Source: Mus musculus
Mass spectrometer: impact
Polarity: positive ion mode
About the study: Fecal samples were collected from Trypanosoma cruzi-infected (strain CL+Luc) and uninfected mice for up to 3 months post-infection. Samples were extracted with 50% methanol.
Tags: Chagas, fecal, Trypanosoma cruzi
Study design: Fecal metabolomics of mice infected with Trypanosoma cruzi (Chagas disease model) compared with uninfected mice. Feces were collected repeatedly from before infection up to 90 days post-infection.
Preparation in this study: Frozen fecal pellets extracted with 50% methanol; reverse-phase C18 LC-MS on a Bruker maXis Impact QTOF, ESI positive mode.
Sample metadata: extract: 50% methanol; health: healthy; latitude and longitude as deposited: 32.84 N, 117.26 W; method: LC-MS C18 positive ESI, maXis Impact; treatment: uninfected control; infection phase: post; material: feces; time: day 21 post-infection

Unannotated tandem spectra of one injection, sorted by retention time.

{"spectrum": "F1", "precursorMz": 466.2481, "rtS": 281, "data": [[225.1627,100],[181.1372,40],[345.1465,37],[464.2830,33],[169.1366,33],[201.1688,32],[126.0256,30],[273.1645,26],[208.0676,25],[463.2432,25],[147.1210,24],[253.1593,24],[133.1060,22],[86.1021,22],[159.1204,22],[211.1509,21],[215.1822,20],[161.1374,20],[131.0757,20],[209.1350,20],[112.0798,20],[160.0835,20],[331.1970,19],[121.1046,19],[145.1058,19],[149.1340,17],[135.1217,17],[185.1371,16]]}

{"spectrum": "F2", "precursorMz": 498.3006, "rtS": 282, "data": [[462.2687,100],[126.0260,95],[337.2546,78],[227.1465,54],[245.1683,52],[208.0666,49],[319.2445,37],[213.1675,37],[199.1525,33],[209.1348,31],[463.2719,31],[159.1216,30],[147.1210,28],[217.1716,26],[464.2786,24],[133.1046,24],[161.1370,23],[157.1061,23],[273.1635,23],[227.1838,22],[211.1518,21],[338.2592,21],[185.1360,20],[201.1667,17],[229.1594,17],[145.1043,16],[107.0910,15],[225.1675,15]]}

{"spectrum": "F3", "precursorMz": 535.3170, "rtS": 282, "data": [[410.2925,100],[249.1880,35],[126.0260,33],[411.2962,24],[148.0079,19],[409.3080,17],[462.2695,16],[144.1064,13],[337.2539,12],[213.1681,10],[85.0338,10],[484.2508,10],[121.1052,9],[351.2176,9],[374.2029,8],[231.1774,8],[147.1204,8],[137.1003,8],[250.1909,7],[413.2668,6],[463.2766,6],[162.1166,6],[520.2691,6],[502.2614,6],[395.2595,6],[133.1063,5],[480.2791,5],[135.1215,5]]}

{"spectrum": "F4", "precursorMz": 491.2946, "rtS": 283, "data": [[419.2633,100],[420.2668,25],[367.1315,5],[369.1942,4],[149.1004,3],[421.2687,3],[368.1403,3],[489.3183,3],[133.1060,2],[351.1864,2],[147.1210,2],[433.2815,2],[81.0752,2],[489.2682,2],[209.1363,2],[121.1056,2],[233.1664,2],[201.1311,2],[361.2239,1],[145.1059,1],[349.1775,1],[105.0741,1],[159.1210,1],[183.1196,1],[161.1367,1],[171.1179,1],[137.0613,1],[159.0833,1]]}

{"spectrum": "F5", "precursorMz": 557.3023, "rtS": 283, "data": [[554.2463,100],[148.0077,64],[555.2504,50],[192.1055,38],[498.2147,23],[373.1995,17],[432.2752,15],[536.2363,15],[305.1893,14],[396.1845,13],[288.1961,10],[144.1061,8],[428.2102,8],[126.0255,7],[499.2174,7],[137.0649,6],[267.1741,5],[537.2419,5],[333.1820,5],[372.2191,5],[433.2793,5],[229.1580,5],[374.2023,5],[145.1057,5],[159.1199,4],[116.0758,3],[518.2252,3],[337.2530,3]]}

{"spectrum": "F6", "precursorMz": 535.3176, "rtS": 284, "data": [[410.2924,100],[126.0264,43],[249.1884,41],[411.2957,32],[463.2874,23],[409.3074,18],[144.1060,16],[85.0336,14],[148.0078,14],[121.1052,13],[462.2668,12],[147.1201,12],[231.1785,9],[250.1918,8],[213.1676,8],[133.1053,8],[374.2032,7],[337.2553,7],[137.1010,7],[464.2941,6],[351.2203,6],[107.0894,6],[533.3411,6],[356.1888,6],[162.1164,6],[135.1216,5],[484.2495,5],[203.1821,5]]}

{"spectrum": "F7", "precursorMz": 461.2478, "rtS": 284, "data": [[389.2166,100],[390.2196,24],[331.2108,15],[130.0544,14],[403.2329,10],[148.0647,8],[144.1069,6],[132.1059,5],[145.1054,4],[391.2207,4],[159.1208,4],[133.1078,4],[332.2130,4],[331.1743,4],[135.1209,4],[120.0847,4],[147.1214,4],[84.0497,4],[95.0906,4],[137.1028,3],[86.1017,3],[119.0918,3],[161.1368,3],[131.0887,3],[208.0635,3],[211.1508,3],[102.0590,3],[126.0271,3]]}

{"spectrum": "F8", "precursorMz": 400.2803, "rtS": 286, "data": [[331.2132,100],[221.1569,64],[85.0334,53],[175.1502,37],[119.0908,36],[185.1365,35],[137.1006,32],[203.1484,29],[131.0534,29],[147.1219,24],[398.2564,22],[132.0558,21],[161.1356,19],[137.0651,19],[123.0864,17],[381.3103,17],[175.1144,16],[93.0759,16],[109.1047,16],[145.1065,16],[107.0888,15],[95.0914,14],[105.0736,14],[144.1062,14],[133.1073,13],[329.1946,13],[193.1600,12],[121.1044,12]]}

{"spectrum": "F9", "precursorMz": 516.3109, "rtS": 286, "data": [[462.2682,100],[337.2542,70],[438.2878,50],[227.1466,42],[463.2729,40],[126.0264,39],[319.2460,31],[159.1218,25],[209.1355,21],[208.0662,21],[338.2579,21],[369.1981,20],[199.1512,19],[213.1693,19],[480.2795,16],[131.0744,15],[185.1366,15],[227.1834,14],[277.1845,13],[147.1203,11],[401.3104,11],[145.1054,11],[320.2451,11],[161.1351,11],[211.1512,10],[133.1058,10],[464.2772,10],[225.1660,9]]}

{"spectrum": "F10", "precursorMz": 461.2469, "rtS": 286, "data": [[389.2162,100],[130.0542,34],[390.2215,27],[145.1049,17],[133.1058,14],[132.1057,14],[331.2079,14],[177.1306,13],[148.0649,12],[159.1214,12],[107.0890,11],[173.1389,9],[403.2308,9],[102.0619,9],[201.1664,9],[199.1516,9],[135.1206,9],[147.1201,9],[131.0885,9],[123.1223,9],[126.0263,8],[161.1360,8],[332.2124,8],[459.2350,8],[84.0498,8],[225.1656,7],[208.0643,7],[255.1139,7]]}

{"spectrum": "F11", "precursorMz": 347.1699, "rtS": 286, "data": [[255.1146,100],[241.1016,68],[283.1095,62],[180.1065,27],[213.1035,22],[256.1192,20],[227.1205,16],[240.0917,12],[284.1148,11],[145.1056,11],[257.1265,10],[238.0450,10],[105.0740,9],[226.0766,8],[345.1918,8],[147.1223,8],[151.0827,8],[212.0979,8],[242.1056,7],[133.1037,7],[313.2176,7],[210.0930,7],[211.0965,6],[229.1009,6],[136.0807,6],[161.1371,6],[107.0508,6],[124.0809,6]]}

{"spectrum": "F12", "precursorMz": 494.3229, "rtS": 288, "data": [[491.2866,100],[312.1977,100],[287.1682,88],[419.2642,80],[245.1566,64],[330.2065,60],[258.1880,52],[492.2859,51],[313.1842,43],[304.1935,32],[147.1226,30],[288.1691,27],[420.2643,25],[227.1478,25],[161.0641,25],[136.0793,24],[462.2680,23],[149.0983,22],[165.0597,20],[133.1045,20],[277.2186,20],[395.2632,20],[376.2175,20],[337.2587,20],[430.2983,18],[189.1291,18],[134.0656,17],[305.1931,17]]}
